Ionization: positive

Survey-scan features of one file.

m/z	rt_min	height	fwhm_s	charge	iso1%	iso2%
368.313	15.51	3.0e1	6	-	-	-
504.451	15.52	9.2e1	22	-	-	-
271.275	15.52	8.4e1	6	-	-	-
490.437	15.52	7.6e1	9	-	-	-
610.621	15.52	7.0e1	14	-	-	-
380.329	15.52	6.4e1	5	-	-	-
650.657	15.52	6.1e1	10	-	-	-
142.992	15.52	5.7e1	23	-	-	-
437.365	15.52	5.3e1	4	-	-	-
581.582	15.52	5.1e1	8	-	-	-
469.459	15.52	4.3e1	6	-	-	-
256.267	15.52	3.3e1	3	-	-	-
547.498	15.53	7.9e1	12	-	-	-
519.469	15.53	7.8e1	17	-	-	-
470.470	15.53	7.8e1	37	-	-	-
543.458	15.53	6.1e1	3	-	-	-
433.354	15.53	5.8e1	9	-	-	-
488.410	15.53	5.3e1	6	-	-	-
595.600	15.53	4.3e1	8	-	-	-
354.294	15.53	3.9e1	7	-	-	-
600.511	15.53	1.2e2	8	-	-	-
454.376	15.53	1.1e2	6	-	-	-
487.383	15.53	7.1e1	6	-	-	-
476.416	15.53	6.7e1	10	-	-	-
503.431	15.53	6.5e1	13	-	-	-
567.567	15.53	5.8e1	4	-	-	-
676.671	15.53	4.2e1	10	-	-	-
637.651	15.53	4.1e1	5	-	-	-
688.518	15.53	3.9e1	4	-	-	-
686.656	15.53	3.5e1	3	-	-	-
730.550	15.53	3.3e1	4	-	-	-
663.661	15.53	3.2e1	4	-	-	-
592.583	15.54	1.1e2	3	-	-	-
509.482	15.54	9.9e1	7	-	-	-
632.604	15.54	7.9e1	7	-	-	-
435.359	15.54	7.4e1	7	-	-	-
593.571	15.54	7.2e1	13	-	-	-
626.578	15.54	6.6e1	6	-	-	-
425.367	15.54	6.0e1	6	-	-	-
411.353	15.54	5.3e1	6	-	-	-
446.365	15.54	3.7e1	6	-	-	-
351.272	15.54	3.3e1	5	-	-	-
751.536	15.54	3.2e1	5	-	-	-
424.367	15.55	1.0e2	14	-	-	-
616.578	15.55	8.0e1	6	-	-	-
591.563	15.55	6.6e1	5	-	-	-
408.358	15.55	5.8e1	6	-	-	-
703.558	15.55	5.5e1	7	-	-	-
640.586	15.55	4.9e1	6	-	-	-
507.466	15.56	1.0e2	38	-	-	-
525.509	15.56	8.9e1	5	-	-	-
511.499	15.56	8.6e1	10	-	-	-
467.433	15.56	6.1e1	5	-	-	-
431.329	15.56	3.4e1	4	-	-	-
760.578	15.56	3.3e1	6	-	-	-
549.508	15.57	9.4e1	3	-	-	-
746.567	15.57	7.3e1	42	-	-	-
469.444	15.57	5.9e1	4	-	-	-
145.959	15.57	5.2e1	5	-	-	-
429.315	15.57	5.2e1	25	-	-	-
471.358	15.57	4.0e1	3	-	-	-
678.260	15.57	3.3e1	4	-	-	-
507.474	15.58	8.8e1	4	-	-	-
596.609	15.58	7.9e1	9	-	-	-
634.626	15.58	7.6e1	6	-	-	-
475.402	15.58	6.9e1	15	-	-	-
516.454	15.58	6.6e1	5	-	-	-
664.674	15.58	6.4e1	11	-	-	-
411.360	15.58	5.5e1	5	-	-	-
513.520	15.58	5.2e1	6	-	-	-
541.450	15.58	5.1e1	9	-	-	-
627.558	15.58	4.4e1	6	-	-	-
434.364	15.58	4.1e1	8	-	-	-
354.284	15.58	3.3e1	5	-	-	-
658.515	15.58	1.1e2	20	-	-	-
478.439	15.58	8.7e1	19	-	-	-
498.393	15.58	8.3e1	5	-	-	-
539.535	15.58	7.5e1	8	-	-	-
449.380	15.58	6.9e1	11	-	-	-
603.564	15.58	6.9e1	3	-	-	-
437.382	15.58	5.7e1	4	-	-	-
660.641	15.58	5.4e1	12	-	-	-
555.566	15.58	4.9e1	6	-	-	-
663.464	15.58	4.7e1	7	-	-	-
460.384	15.58	4.7e1	5	-	-	-
565.551	15.59	8.9e1	6	-	-	-
575.528	15.59	7.6e1	7	-	-	-
589.546	15.59	6.9e1	8	-	-	-
616.470	15.59	6.0e1	13	-	-	-
607.593	15.59	5.7e1	6	-	-	-
439.387	15.59	5.6e1	4	-	-	-
313.243	15.59	4.3e1	5	-	-	-
427.395	15.59	4.0e1	4	-	-	-
412.386	15.59	3.2e1	7	-	-	-
512.514	15.60	1.2e2	11	-	-	-
574.524	15.60	1.1e2	6	-	-	-
523.500	15.60	9.6e1	15	-	-	-
464.418	15.60	7.5e1	11	-	-	-
453.409	15.60	6.8e1	24	-	-	-
636.649	15.60	6.8e1	16	-	-	-
459.348	15.60	5.6e1	7	-	-	-
502.425	15.60	5.6e1	5	-	-	-
456.455	15.60	5.6e1	29	-	-	-
273.171	15.60	5.1e1	9	-	-	-
587.534	15.60	5.0e1	4	-	-	-
692.693	15.60	4.6e1	8	-	-	-
658.635	15.60	4.4e1	16	-	-	-
715.204	15.60	3.5e1	7	-	-	-
686.655	15.60	3.2e1	6	-	-	-
366.320	15.61	7.3e1	20	-	-	-
659.518	15.61	5.6e1	7	-	-	-
640.573	15.61	4.3e1	4	-	-	-
426.394	15.61	4.2e1	4	-	-	-
645.522	15.61	3.6e1	4	-	-	-
625.514	15.61	3.4e1	4	-	-	-
452.404	15.62	1.0e2	8	-	-	-
396.332	15.62	7.9e1	7	-	-	-
650.646	15.62	7.9e1	7	-	-	-
616.579	15.62	7.5e1	6	-	-	-
615.489	15.62	7.0e1	4	-	-	-
450.406	15.62	6.2e1	7	-	-	-
502.437	15.62	5.7e1	4	-	-	-
514.436	15.62	5.7e1	11	-	-	-
453.789	15.62	5.4e1	10	-	-	-
678.249	15.62	4.6e1	10	-	-	-
744.586	15.62	3.5e1	7	-	-	-
396.339	15.63	9.1e1	17	-	-	-
648.641	15.63	7.9e1	14	-	-	-
581.572	15.63	6.6e1	13	-	-	-
487.387	15.63	6.6e1	3	-	-	-
613.524	15.63	5.6e1	5	-	-	-
569.482	15.63	4.4e1	3	-	-	-
442.432	15.63	4.1e1	10	-	-	-
500.403	15.63	3.6e1	7	-	-	-
471.472	15.63	3.1e1	5	-	-	-
595.495	15.63	3.1e1	4	-	-	-
556.457	15.64	1.1e2	24	-	-	-
410.354	15.64	1.1e2	17	-	-	-
526.531	15.64	1.0e2	12	1	50	-
608.609	15.64	1.0e2	32	-	-	-
604.584	15.64	9.5e1	8	-	-	-
558.495	15.64	9.4e1	7	-	-	-
485.382	15.64	9.2e1	12	-	-	-
529.437	15.64	9.0e1	5	-	-	-
519.461	15.64	7.1e1	5	-	-	-
700.547	15.64	5.3e1	3	-	-	-
467.440	15.64	5.3e1	6	-	-	-
444.351	15.64	4.1e1	4	-	-	-
542.572	15.64	3.9e1	4	-	-	-
525.416	15.64	3.8e1	2	-	-	-
795.533	15.64	3.4e1	4	-	-	-
590.561	15.64	1.2e2	17	-	-	-
620.610	15.64	1.1e2	10	-	-	-
582.594	15.64	7.5e1	6	-	-	-
490.433	15.64	7.4e1	4	-	-	-
543.446	15.64	7.2e1	9	-	-	-
479.426	15.64	6.3e1	6	-	-	-
501.413	15.64	6.0e1	9	-	-	-
623.634	15.64	5.0e1	3	-	-	-
172.987	15.64	3.1e1	12	-	-	-
497.487	15.65	9.3e1	9	-	-	-
561.511	15.65	9.0e1	4	-	-	-
475.396	15.65	7.1e1	10	-	-	-
630.599	15.65	6.2e1	10	-	-	-
583.497	15.65	4.0e1	4	-	-	-
474.407	15.65	3.5e1	6	-	-	-
661.497	15.65	3.4e1	4	-	-	-
353.296	15.65	3.1e1	4	-	-	-
554.557	15.66	1.1e2	4	-	-	-
594.593	15.66	1.0e2	19	1	49	-
526.537	15.66	9.4e1	8	1	56	-
498.501	15.66	9.3e1	24	-	-	-
484.484	15.66	7.7e1	15	-	-	-
603.568	15.66	7.0e1	5	-	-	-
630.479	15.66	4.0e1	5	-	-	-
454.379	15.67	1.2e2	8	-	-	-
445.326	15.67	1.1e2	18	-	-	-
551.535	15.67	1.0e2	6	-	-	-
424.374	15.67	1.0e2	6	-	-	-
509.486	15.67	9.4e1	7	-	-	-
622.624	15.67	8.5e1	25	-	-	-
484.493	15.67	7.7e1	7	-	-	-
505.445	15.67	7.6e1	9	-	-	-
530.461	15.67	7.5e1	3	-	-	-
436.377	15.67	5.9e1	7	-	-	-
141.961	15.67	5.7e1	5	-	-	-
433.353	15.67	5.4e1	8	-	-	-
619.590	15.67	5.2e1	4	-	-	-
439.387	15.67	5.0e1	4	-	-	-
432.341	15.67	3.1e1	4	-	-	-
512.515	15.68	1.2e2	47	-	-	-
465.404	15.68	9.6e1	11	-	-	-
702.547	15.68	8.9e1	11	1	56	-
493.450	15.68	7.8e1	5	-	-	-
453.402	15.68	7.3e1	7	-	-	-
569.462	15.68	4.9e1	6	-	-	-
619.456	15.68	4.4e1	6	-	-	-
419.326	15.68	4.4e1	6	-	-	-
458.361	15.68	3.8e1	4	-	-	-
790.587	15.68	3.7e1	4	-	-	-
